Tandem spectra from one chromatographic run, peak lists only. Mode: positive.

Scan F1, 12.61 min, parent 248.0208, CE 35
[55.9668, 20.9%]
[56.1537, 20.0%]
[62.7327, 22.5%]
[69.7460, 22.5%]
[70.1505, 22.8%]
[70.5576, 20.5%]
[110.5625, 21.9%]
[173.4626, 100.0%]
[192.7763, 20.9%]

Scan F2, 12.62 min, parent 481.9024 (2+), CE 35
[106.1778, 7.1%]
[113.6751, 7.3%]
[115.8558, 7.9%]
[119.1341, 6.7%]
[125.5550, 8.4%]
[125.5601, 7.4%]
[126.7325, 8.4%]
[131.1210, 8.0%]
[132.9632, 9.5%]
[134.9919, 8.9%]
[149.3258, 8.2%]
[165.5094, 10.3%]
[173.4605, 34.5%]
[179.5419, 9.3%]
[190.5265, 9.8%]
[193.8920, 9.1%]
[194.9749, 9.2%]
[202.4624, 9.8%]
[225.4476, 10.3%]
[268.9411, 12.4%]
[269.9252, 100.0%]
[274.4943, 9.4%]
[330.6299, 10.7%]
[366.9096, 24.0%]
[448.7900, 12.0%]
[830.9521, 12.7%]

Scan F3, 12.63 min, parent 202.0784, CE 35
[61.0738, 3.1%]
[61.0757, 3.2%]
[188.1516, 3.1%]
[202.0768, 100.0%]

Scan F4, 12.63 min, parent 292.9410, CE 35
[65.9199, 78.1%]
[90.1022, 88.3%]
[101.0593, 100.0%]
[127.9548, 81.4%]

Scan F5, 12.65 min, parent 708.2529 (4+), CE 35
[168.0648, 8.7%]
[173.4626, 11.2%]
[186.0752, 13.9%]
[204.0858, 41.4%]
[214.2267, 6.0%]
[215.2344, 7.1%]
[216.6149, 8.1%]
[248.0204, 15.9%]
[258.6593, 6.1%]
[263.4347, 6.7%]
[293.5932, 7.4%]
[366.1387, 100.0%]
[401.9383, 7.2%]
[442.1172, 6.9%]
[460.8005, 6.9%]
[495.2664, 8.3%]
[503.1068, 7.4%]
[663.4485, 7.5%]
[714.3766, 7.1%]
[858.5965, 8.2%]
[906.7959, 8.5%]
[1347.8081, 7.7%]

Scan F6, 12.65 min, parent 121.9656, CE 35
[62.9288, 57.8%]
[80.0490, 74.7%]
[94.0645, 100.0%]

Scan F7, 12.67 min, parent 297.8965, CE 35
[73.8962, 64.6%]
[76.9642, 63.6%]
[81.0694, 76.8%]
[87.0436, 100.0%]
[97.0044, 63.5%]
[135.0765, 65.2%]
[138.9703, 63.6%]
[139.1658, 60.4%]
[211.1173, 75.0%]
[223.2068, 63.1%]

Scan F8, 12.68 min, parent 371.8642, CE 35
[89.0592, 42.3%]
[177.1112, 42.2%]
[222.0696, 35.5%]
[233.9411, 32.8%]
[250.2452, 37.2%]
[274.8800, 100.0%]
[292.8911, 85.0%]
[364.8934, 47.6%]

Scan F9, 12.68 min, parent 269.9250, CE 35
[60.8137, 12.9%]
[62.7338, 12.6%]
[62.9547, 12.4%]
[66.9275, 13.8%]
[78.5806, 13.7%]
[83.8231, 14.0%]
[98.7193, 14.5%]
[102.2606, 14.1%]
[129.6709, 14.5%]
[173.4600, 100.0%]
[212.3887, 15.2%]
[244.8574, 15.5%]

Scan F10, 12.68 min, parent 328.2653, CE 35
[75.0257, 22.2%]
[89.0592, 15.9%]
[93.0362, 67.1%]
[98.9837, 100.0%]
[114.0122, 14.7%]
[117.0723, 25.9%]
[124.8980, 13.1%]
[207.2361, 14.5%]
[313.8281, 15.0%]

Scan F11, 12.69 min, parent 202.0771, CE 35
[54.0827, 3.2%]
[61.0895, 3.4%]
[115.1436, 3.8%]
[137.0815, 3.0%]
[139.9258, 3.1%]
[160.9774, 3.1%]
[202.0769, 100.0%]

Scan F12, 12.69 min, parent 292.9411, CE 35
[140.8271, 84.2%]
[165.2090, 93.7%]
[177.9449, 83.0%]
[180.0870, 90.1%]
[194.8799, 83.1%]
[229.0456, 100.0%]

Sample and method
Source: Homo sapiens
MS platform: Obitrap ID-X Tribrid
Time: 2-10 days (fresh, pre-placement)
Decomposition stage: Fresh
Clinical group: deceased body donor
Method: HILIC, positive ESI, metabolomics
Material: tibial bone
Study: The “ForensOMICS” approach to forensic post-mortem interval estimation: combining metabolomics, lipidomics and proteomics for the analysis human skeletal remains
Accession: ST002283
